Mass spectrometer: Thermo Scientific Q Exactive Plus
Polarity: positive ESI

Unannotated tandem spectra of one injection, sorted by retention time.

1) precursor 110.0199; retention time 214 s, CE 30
peaks = [
    (68.1999,100),
    (77.9959,87),
    (84.9618,82),
    (60.1603,80)
]

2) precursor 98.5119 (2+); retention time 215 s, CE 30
peaks = [
    (81.0701,100),
    (79.0545,29),
    (70.0655,16),
    (72.9375,14),
    (55.0548,14),
    (87.0040,14),
    (113.9635,11),
    (71.0494,8),
    (57.9353,8),
    (96.0091,8),
    (90.9477,7),
    (131.9743,7),
    (56.9428,6),
    (154.9904,6),
    (53.0392,5),
    (153.7299,5),
    (97.0096,5),
    (69.8900,5),
    (69.8869,5),
    (50.7757,5),
    (65.9539,4),
    (128.9295,4)
]

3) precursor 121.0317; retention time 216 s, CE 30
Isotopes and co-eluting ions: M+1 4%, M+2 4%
peaks = [
    (81.9818,100),
    (75.1568,99),
    (53.1839,79),
    (54.9408,77),
    (53.7299,77)
]

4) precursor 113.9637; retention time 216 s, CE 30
peaks = [
    (69.6485,100),
    (98.4707,61),
    (111.2289,51),
    (95.6788,48),
    (60.0834,48),
    (66.4538,47),
    (112.1916,45)
]

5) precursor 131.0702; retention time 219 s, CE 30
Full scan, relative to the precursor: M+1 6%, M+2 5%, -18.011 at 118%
peaks = [
    (68.8503,100),
    (97.4268,45),
    (86.0965,30),
    (111.3903,27),
    (60.1865,24),
    (68.8470,24),
    (50.9133,22),
    (81.0325,22)
]

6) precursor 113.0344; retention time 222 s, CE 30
peaks = [
    (102.9078,100),
    (52.9972,93),
    (102.9213,85),
    (77.0916,83),
    (55.9246,80),
    (104.9748,79),
    (52.0069,77),
    (93.8920,73),
    (61.9233,73),
    (52.8987,73),
    (66.0670,72),
    (81.1004,71),
    (71.0624,71),
    (63.0225,70),
    (53.0081,66)
]

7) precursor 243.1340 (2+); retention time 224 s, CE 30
peaks = [
    (86.0964,100),
    (132.1017,72),
    (84.0444,66),
    (197.1282,63),
    (243.1337,15),
    (129.0654,8),
    (141.0653,5),
    (198.1314,3),
    (225.1232,3)
]

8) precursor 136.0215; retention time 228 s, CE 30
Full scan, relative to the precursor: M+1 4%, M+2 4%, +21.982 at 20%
peaks = [
    (136.0216,100),
    (70.9516,16),
    (50.0559,15),
    (126.8486,15)
]

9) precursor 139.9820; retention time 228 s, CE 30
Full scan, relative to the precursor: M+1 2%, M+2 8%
peaks = [
    (116.9661,100),
    (139.9819,86),
    (69.6126,37),
    (97.4231,22),
    (66.6030,16),
    (121.1862,15),
    (59.7684,15),
    (91.2559,15),
    (134.9765,15),
    (74.5542,15)
]

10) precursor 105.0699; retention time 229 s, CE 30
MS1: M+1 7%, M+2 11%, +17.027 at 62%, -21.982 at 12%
peaks = [
    (68.7550,100),
    (97.4264,41),
    (57.4130,24),
    (69.9209,22),
    (50.8313,22),
    (84.7862,21),
    (50.9622,20),
    (62.5149,19)
]

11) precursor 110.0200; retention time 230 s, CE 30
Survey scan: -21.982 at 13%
peaks = [
    (96.0674,100),
    (52.1970,85)
]

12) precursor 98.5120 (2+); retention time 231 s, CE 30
peaks = [
    (81.0700,100),
    (79.0544,24),
    (55.0548,18),
    (72.9376,16),
    (113.9635,14),
    (131.9743,14),
    (87.0038,12),
    (69.8896,12),
    (70.0656,12),
    (57.9353,11),
    (71.0496,11),
    (90.9476,9),
    (53.0392,9),
    (57.0705,6),
    (177.1851,6),
    (77.8242,6),
    (180.5173,6),
    (100.5293,5)
]

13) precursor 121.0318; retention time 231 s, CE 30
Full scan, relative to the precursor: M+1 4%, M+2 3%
peaks = [
    (97.4256,100),
    (82.9622,16),
    (87.5411,13),
    (73.7869,13),
    (111.4793,13),
    (55.9781,12)
]

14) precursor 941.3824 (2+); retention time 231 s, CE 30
peaks = [
    (706.3622,100),
    (204.0868,98),
    (138.0548,82),
    (163.0602,54),
    (168.0654,33),
    (707.3636,29),
    (366.1396,29),
    (145.0494,26),
    (185.1649,24),
    (273.1184,19),
    (455.2228,18),
    (186.0755,18),
    (536.2499,18),
    (503.2817,16),
    (213.1593,16),
    (909.4385,16),
    (528.1935,14),
    (536.7538,14),
    (1071.4916,13),
    (486.2560,13),
    (485.2725,12),
    (690.2453,12)
]

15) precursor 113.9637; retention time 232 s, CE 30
peaks = [
    (69.6485,100),
    (97.4229,79),
    (62.7084,44),
    (58.3713,44),
    (79.8538,42)
]

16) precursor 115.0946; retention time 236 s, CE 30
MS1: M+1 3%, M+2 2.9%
peaks = [
    (50.9523,100),
    (57.1422,97),
    (92.6579,93),
    (63.0866,92),
    (50.3075,90)
]

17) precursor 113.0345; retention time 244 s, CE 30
peaks = [
    (68.7856,100),
    (68.7893,56),
    (97.4230,53),
    (97.4283,27),
    (51.9663,26),
    (104.0254,25),
    (55.3076,24)
]

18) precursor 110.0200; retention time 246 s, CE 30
peaks = [
    (68.7532,100),
    (68.7571,67),
    (97.4257,65),
    (96.0789,43),
    (79.2167,38),
    (62.2947,34),
    (50.0663,30),
    (70.1000,30)
]

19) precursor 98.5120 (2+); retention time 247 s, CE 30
peaks = [
    (81.0700,100),
    (79.0544,31),
    (55.0547,24),
    (72.9374,19),
    (113.9637,14),
    (69.8914,12),
    (71.0495,11),
    (87.0038,11),
    (131.9738,11),
    (57.9354,10),
    (70.0654,8),
    (96.0092,8),
    (53.0391,7),
    (97.0090,6),
    (148.5381,6),
    (90.9472,6),
    (114.0504,5),
    (52.2987,5),
    (51.3759,5),
    (58.6070,5),
    (63.0302,5),
    (69.1806,4)
]

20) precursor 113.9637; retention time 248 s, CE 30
peaks = [
    (69.6484,100),
    (97.4226,62),
    (69.6516,44),
    (107.7722,40),
    (105.6815,37),
    (62.8077,36)
]

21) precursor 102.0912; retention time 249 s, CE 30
peaks = [
    (95.1997,100),
    (64.4445,85),
    (79.8228,82)
]

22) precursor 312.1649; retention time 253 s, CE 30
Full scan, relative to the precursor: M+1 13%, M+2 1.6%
peaks = [
    (86.0965,100),
    (70.0657,91),
    (136.0753,79),
    (312.1622,75),
    (169.1334,60),
    (221.8283,55),
    (139.9993,39)
]

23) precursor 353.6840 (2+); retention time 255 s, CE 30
peaks = [
    (126.0547,100),
    (84.0444,46),
    (72.0811,34),
    (86.0964,24),
    (204.0863,19),
    (138.0550,17),
    (273.1198,15),
    (185.1644,14),
    (485.2705,10),
    (503.2815,10),
    (213.1595,8),
    (486.2576,7),
    (291.1297,7),
    (68.5226,7),
    (144.0651,7),
    (172.0710,7),
    (101.0704,6),
    (256.0932,6),
    (159.0762,6),
    (127.0584,5),
    (97.4226,5),
    (327.2015,5)
]

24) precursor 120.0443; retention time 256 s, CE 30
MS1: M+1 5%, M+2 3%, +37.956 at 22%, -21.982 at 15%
peaks = [
    (68.7497,100),
    (97.4216,53),
    (97.4274,38),
    (62.7176,23),
    (60.6525,21),
    (66.5818,21),
    (76.0655,20)
]

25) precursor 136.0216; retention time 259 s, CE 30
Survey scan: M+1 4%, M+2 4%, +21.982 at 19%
peaks = [
    (136.0214,100),
    (54.0763,14),
    (74.1674,14),
    (70.6353,13),
    (102.9518,13)
]

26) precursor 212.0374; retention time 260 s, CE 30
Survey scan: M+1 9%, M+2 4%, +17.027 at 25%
peaks = [
    (212.0376,100),
    (142.1054,5),
    (120.0442,4),
    (166.0318,4),
    (167.0396,2),
    (72.0810,2),
    (86.0966,2),
    (138.0374,2),
    (184.0419,2),
    (88.0755,2),
    (134.0597,1),
    (69.0701,1),
    (103.1310,1),
    (77.0236,1),
    (188.8501,1),
    (158.0267,1),
    (104.9657,1)
]

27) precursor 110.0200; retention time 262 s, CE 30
peaks = [
    (68.7570,100),
    (97.4223,43),
    (97.4272,38),
    (54.6363,36),
    (90.2779,33),
    (101.6727,31),
    (56.6788,30),
    (76.5100,29),
    (51.1283,28),
    (58.9944,27),
    (85.0622,27)
]

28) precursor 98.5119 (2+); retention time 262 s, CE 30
peaks = [
    (81.0699,100),
    (79.0544,27),
    (87.0039,19),
    (113.9636,16),
    (72.9375,12),
    (131.9738,12),
    (55.0547,12),
    (70.0656,11),
    (116.9944,10),
    (53.0391,9),
    (57.9353,9),
    (96.0087,9),
    (69.8904,8),
    (69.8936,8),
    (57.0340,8),
    (71.0497,7),
    (135.8557,6),
    (116.9721,6),
    (56.0499,6),
    (125.3968,6),
    (66.9310,5),
    (196.9266,5)
]

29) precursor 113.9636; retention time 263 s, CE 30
peaks = [
    (68.6915,100),
    (97.4264,38),
    (101.4787,22),
    (60.1869,22),
    (99.7502,21),
    (51.8910,21),
    (91.7232,19),
    (59.0667,19),
    (51.7669,18),
    (64.5692,18)
]

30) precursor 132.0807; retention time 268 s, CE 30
peaks = [
    (69.6014,100),
    (97.4223,96),
    (86.0967,90),
    (122.4734,66),
    (54.2953,64),
    (112.8270,60),
    (64.7824,49),
    (107.9413,48)
]

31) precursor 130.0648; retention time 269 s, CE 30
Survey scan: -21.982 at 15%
peaks = [
    (69.6375,100),
    (75.9441,37),
    (81.9870,37),
    (116.2433,36),
    (104.7583,33),
    (93.1329,31)
]

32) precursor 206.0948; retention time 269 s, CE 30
peaks = [
    (189.0736,100),
    (147.0633,54),
    (146.0598,15),
    (145.0841,11),
    (160.0951,6),
    (119.0683,6),
    (171.0633,4),
    (133.0840,4),
    (188.0703,3),
    (118.0650,3),
    (190.0758,3)
]

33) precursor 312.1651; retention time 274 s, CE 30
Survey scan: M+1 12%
peaks = [
    (312.1630,100),
    (103.0389,67),
    (87.0438,47),
    (221.1023,38),
    (110.0710,32),
    (137.0595,27),
    (141.1019,25),
    (104.1068,24),
    (308.2081,23),
    (267.1092,22),
    (179.0701,20),
    (169.0977,19),
    (267.3224,18),
    (99.0434,18)
]

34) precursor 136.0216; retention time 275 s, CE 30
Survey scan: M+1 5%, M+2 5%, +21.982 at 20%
peaks = [
    (68.5186,100),
    (136.0217,91),
    (97.4261,59),
    (57.8591,17),
    (130.9443,16),
    (87.3381,16)
]

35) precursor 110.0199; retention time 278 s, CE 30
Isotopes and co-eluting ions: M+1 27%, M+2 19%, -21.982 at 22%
peaks = [
    (68.7551,100),
    (97.4222,92),
    (68.7589,80),
    (97.4277,67),
    (95.9891,48),
    (61.7410,47),
    (97.5778,43),
    (100.9993,40),
    (73.4616,38)
]

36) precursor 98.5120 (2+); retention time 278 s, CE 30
peaks = [
    (81.0700,100),
    (72.9373,22),
    (70.0655,21),
    (79.0544,20),
    (113.9632,15),
    (55.0548,14),
    (53.0391,11),
    (87.0039,11),
    (57.9352,10),
    (131.9738,9),
    (90.9476,9),
    (111.8710,8),
    (148.5869,7),
    (94.6013,7),
    (69.8939,7),
    (77.8874,6)
]

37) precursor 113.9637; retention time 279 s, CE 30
peaks = [
    (69.6511,100),
    (97.4259,93),
    (69.5561,48),
    (70.1288,44),
    (51.2865,44)
]

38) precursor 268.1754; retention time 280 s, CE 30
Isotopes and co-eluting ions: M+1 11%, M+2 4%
peaks = [
    (103.0388,100),
    (222.0758,84),
    (136.0755,78),
    (223.1172,76),
    (86.0966,53),
    (211.1074,38),
    (181.0863,33),
    (244.8848,31),
    (169.0961,31),
    (138.9272,28),
    (134.0968,28),
    (101.0600,27),
    (147.0649,26),
    (69.0707,25)
]

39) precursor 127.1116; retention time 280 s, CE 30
peaks = [
    (70.3474,100)
]

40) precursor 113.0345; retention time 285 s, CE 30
peaks = [
    (65.7160,100),
    (60.1860,91),
    (76.4668,87),
    (66.8824,85)
]

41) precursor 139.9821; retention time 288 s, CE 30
peaks = [
    (116.9661,100),
    (139.9820,83),
    (133.8444,27),
    (80.9454,23)
]

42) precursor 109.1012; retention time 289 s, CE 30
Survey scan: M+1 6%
peaks = [
    (55.8887,100)
]

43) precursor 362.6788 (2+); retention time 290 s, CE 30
peaks = [
    (120.0806,100),
    (86.0965,30),
    (260.1963,15),
    (147.1126,15),
    (185.0556,14),
    (362.6789,11),
    (84.0808,11),
    (88.0392,10),
    (577.2802,10),
    (129.1019,9),
    (130.0861,9),
    (231.0612,9),
    (263.1027,8),
    (121.0837,7),
    (70.0291,7),
    (201.1230,7),
    (462.2560,7),
    (132.1018,7),
    (235.1075,6),
    (68.5928,5),
    (247.1281,5),
    (203.0654,5)
]

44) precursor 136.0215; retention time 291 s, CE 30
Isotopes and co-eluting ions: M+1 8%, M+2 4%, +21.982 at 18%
peaks = [
    (136.0212,100),
    (120.7046,14),
    (59.2884,13),
    (67.4338,13),
    (71.1892,11)
]

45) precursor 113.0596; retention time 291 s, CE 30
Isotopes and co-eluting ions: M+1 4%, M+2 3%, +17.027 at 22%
peaks = [
    (101.5107,100),
    (64.3912,94),
    (59.8713,92),
    (108.1225,89),
    (52.4805,87),
    (51.0903,80)
]

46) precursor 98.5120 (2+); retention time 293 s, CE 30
peaks = [
    (81.0700,100),
    (79.0545,21),
    (55.0548,16),
    (70.0653,14),
    (71.0496,14),
    (72.9376,14),
    (113.9633,12),
    (57.9353,12),
    (166.5171,7),
    (131.9742,6),
    (87.0039,6),
    (56.0502,6),
    (103.8135,5),
    (58.0659,5),
    (127.0841,5),
    (51.3099,5)
]

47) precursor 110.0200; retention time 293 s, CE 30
peaks = [
    (68.7594,100),
    (97.4237,82),
    (95.4540,34),
    (100.6808,34),
    (63.6629,24)
]

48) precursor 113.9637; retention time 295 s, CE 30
peaks = [
    (97.4229,100),
    (68.5000,99),
    (68.5038,67),
    (50.3677,39),
    (88.8745,38),
    (59.3888,36),
    (57.2598,35),
    (63.1085,34)
]

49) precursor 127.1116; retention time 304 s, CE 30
peaks = [
    (57.2570,100),
    (74.1133,83),
    (97.4232,83)
]

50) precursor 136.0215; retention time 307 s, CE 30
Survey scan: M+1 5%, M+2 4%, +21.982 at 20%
peaks = [
    (136.0213,100),
    (60.0323,17),
    (133.0477,16),
    (111.1407,15)
]

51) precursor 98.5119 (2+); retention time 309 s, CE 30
peaks = [
    (81.0700,100),
    (79.0544,22),
    (69.0709,16),
    (87.0039,14),
    (113.9631,13),
    (70.0656,11),
    (71.0496,9),
    (53.0392,9),
    (55.0547,9),
    (98.5122,8),
    (57.9354,8),
    (97.0093,8),
    (65.9933,7),
    (72.9376,7),
    (69.0676,7),
    (140.0096,6),
    (57.0341,6),
    (131.9738,6),
    (91.0395,5),
    (171.5548,5),
    (61.7728,5),
    (50.7027,5)
]

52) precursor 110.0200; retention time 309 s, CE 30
peaks = [
    (52.2665,100),
    (79.1540,94)
]

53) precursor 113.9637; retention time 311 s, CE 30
peaks = [
    (68.7582,100),
    (97.4263,54),
    (75.1916,22),
    (60.1108,19)
]

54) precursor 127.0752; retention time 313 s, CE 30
peaks = [
    (69.1200,100),
    (97.4231,49),
    (112.7748,33),
    (91.9764,26),
    (55.8959,26),
    (53.4765,25),
    (57.3338,24)
]

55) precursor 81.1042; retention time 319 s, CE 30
peaks = [
    (81.1041,100),
    (79.0544,14),
    (53.0392,6),
    (56.9653,5),
    (65.9940,3)
]

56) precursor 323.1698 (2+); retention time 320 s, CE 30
peaks = [
    (103.0389,100),
    (89.0597,35),
    (87.0441,25),
    (147.0652,17),
    (133.0859,12),
    (191.0911,7),
    (131.0699,7),
    (70.0655,7),
    (103.0753,6),
    (59.0496,5),
    (207.1223,3),
    (69.0941,3),
    (107.0702,3),
    (69.0908,3),
    (97.4269,2),
    (121.0857,2),
    (97.4218,2),
    (99.0435,2),
    (86.0965,2)
]

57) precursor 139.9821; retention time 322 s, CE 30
peaks = [
    (116.9657,100),
    (139.9820,91),
    (69.0321,89),
    (94.9386,28)
]

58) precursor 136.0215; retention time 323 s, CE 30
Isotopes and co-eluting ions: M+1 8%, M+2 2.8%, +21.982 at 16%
peaks = [
    (136.0213,100),
    (99.5331,17),
    (78.4817,16),
    (94.4475,15)
]

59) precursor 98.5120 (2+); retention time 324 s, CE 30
peaks = [
    (81.0701,100),
    (68.1893,51),
    (79.0544,33),
    (87.0040,18),
    (70.0655,18),
    (113.9639,18),
    (55.0547,16),
    (57.9353,12),
    (72.9375,11),
    (57.0340,11),
    (131.9735,10),
    (53.0391,9),
    (71.0494,8),
    (115.8333,7),
    (140.4061,7),
    (74.3069,5),
    (71.7878,5),
    (72.1575,5),
    (56.0502,5),
    (54.1528,5)
]

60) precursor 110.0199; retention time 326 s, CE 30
peaks = [
    (68.6124,100),
    (97.4275,50),
    (97.4220,35),
    (61.7360,28),
    (96.7728,23),
    (79.8337,22)
]

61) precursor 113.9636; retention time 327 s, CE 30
peaks = [
    (97.4219,100),
    (105.0438,73),
    (74.3051,68)
]

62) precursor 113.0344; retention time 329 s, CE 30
peaks = [
    (95.0377,100),
    (50.4427,97),
    (95.8061,94),
    (106.2789,88),
    (77.7085,81)
]

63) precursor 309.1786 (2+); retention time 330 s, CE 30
peaks = [
    (86.0964,100),
    (201.1231,77),
    (89.0596,69),
    (129.1021,61),
    (84.0809,49),
    (59.0496,33),
    (389.2366,32),
    (133.0854,30),
    (88.0392,25),
    (69.0703,21),
    (141.1024,11),
    (486.2552,10),
    (132.1012,10),
    (156.1019,10),
    (103.0387,9),
    (552.7614,9),
    (84.0446,8),
    (183.1142,8),
    (242.6593,8),
    (72.0814,8),
    (297.2369,8),
    (350.7913,7)
]
